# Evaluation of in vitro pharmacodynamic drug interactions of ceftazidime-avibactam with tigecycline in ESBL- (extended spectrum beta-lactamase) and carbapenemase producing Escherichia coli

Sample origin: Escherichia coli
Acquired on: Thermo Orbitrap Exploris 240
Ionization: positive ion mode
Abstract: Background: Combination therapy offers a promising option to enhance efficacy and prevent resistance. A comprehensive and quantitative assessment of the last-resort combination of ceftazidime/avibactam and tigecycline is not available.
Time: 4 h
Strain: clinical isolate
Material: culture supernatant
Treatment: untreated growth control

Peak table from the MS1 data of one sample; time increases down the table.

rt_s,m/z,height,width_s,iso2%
522,72.081,5.1e6,4,-
522,276.137,8.6e5,12,-
523,401.287,4.4e6,10,3
523,275.207,2.9e6,34,-
523,459.256,7.2e5,11,-
523,175.107,4.6e6,6,-
523,559.295,8.3e5,6,-
524,237.090,2.9e6,9,-
524,227.655,6.7e5,21,-
525,270.158,2.1e6,8,7
525,364.161,1.7e6,9,-
525,90.055,1.7e6,19,-
525,445.229,8.7e5,14,-
525,447.244,8.2e5,6,-
525,391.237,6.8e5,10,-
525,223.155,5.9e5,10,-
525,604.269,5.7e5,8,-
525,228.170,5.6e5,48,-
525,110.070,5.3e5,10,-
526,166.086,6.7e6,6,-
526,467.211,5.2e5,13,-
527,72.081,5.8e6,6,-
527,133.032,1.2e6,33,-
527,336.191,1.1e6,17,-
527,86.060,9.4e5,7,-
528,150.058,4.3e6,35,6
528,268.127,1.3e6,6,-
528,346.197,7.4e5,10,-
528,246.144,6.1e5,10,-
529,366.163,3.0e6,6,-
529,282.142,8.5e5,8,-
529,424.207,7.7e5,6,-
529,257.149,5.1e5,35,-
530,260.160,3.0e6,6,-
530,415.162,1.6e6,7,-
530,145.097,9.2e5,6,-
530,203.139,5.8e5,37,-
530,104.053,5.6e5,33,-
531,393.180,2.7e6,6,-
531,120.081,2.1e6,33,-
531,269.110,1.6e6,6,-
531,197.089,1.5e6,8,-
531,216.134,9.1e5,9,-
531,431.250,6.8e5,9,-
531,232.173,5.9e5,151,-
531,651.356,5.9e5,19,-
532,285.167,1.3e6,7,-
532,245.137,7.0e5,7,-
532,233.149,5.3e5,32,-
532,112.076,5.1e5,7,-
533,289.187,9.2e5,10,-
533,558.287,7.1e5,9,-
533,115.086,6.2e5,34,-
534,339.166,1.3e6,8,-
534,272.160,9.5e5,9,-
534,410.192,9.1e5,14,-
534,426.245,8.8e5,14,-
535,205.118,4.0e6,10,-
535,317.181,1.1e6,7,-
535,541.345,7.7e5,8,-
535,281.113,7.7e5,9,-
535,227.100,6.0e5,10,-
536,166.086,5.8e6,6,-
536,521.281,3.4e6,6,-
536,253.118,2.9e6,14,-
536,488.286,2.7e6,13,-
536,543.263,2.1e6,5,-
536,148.060,1.2e6,6,-
536,592.317,1.1e6,4,-
536,122.061,9.2e5,10,-
536,87.100,5.3e5,149,-
536,559.380,2.7e6,10,-
536,332.181,2.7e6,7,-
536,354.163,1.4e6,6,-
536,511.236,1.3e6,11,-
536,299.100,1.0e6,6,-
536,329.181,6.2e5,8,-
536,565.245,5.8e5,4,-
536,94.062,5.8e5,9,-
537,251.141,4.1e6,10,-
537,176.091,1.5e6,7,-
537,250.144,1.1e6,9,-
537,393.249,9.9e5,20,-
538,519.229,9.3e5,5,-
539,443.224,1.4e6,9,-
539,261.090,1.2e6,7,-
539,302.182,7.5e5,8,-
539,359.279,5.7e5,10,-
539,235.119,5.4e5,39,-
540,87.044,1.4e6,8,-
540,442.229,6.6e5,11,-
540,359.250,6.1e5,11,-
540,105.067,5.0e5,11,-
541,373.280,1.5e6,18,-
541,339.166,1.4e6,6,-
541,291.097,6.5e5,12,-
541,397.220,5.5e5,8,-
541,84.081,5.1e5,29,-
542,105.074,5.7e6,11,-
542,489.255,4.1e6,6,-
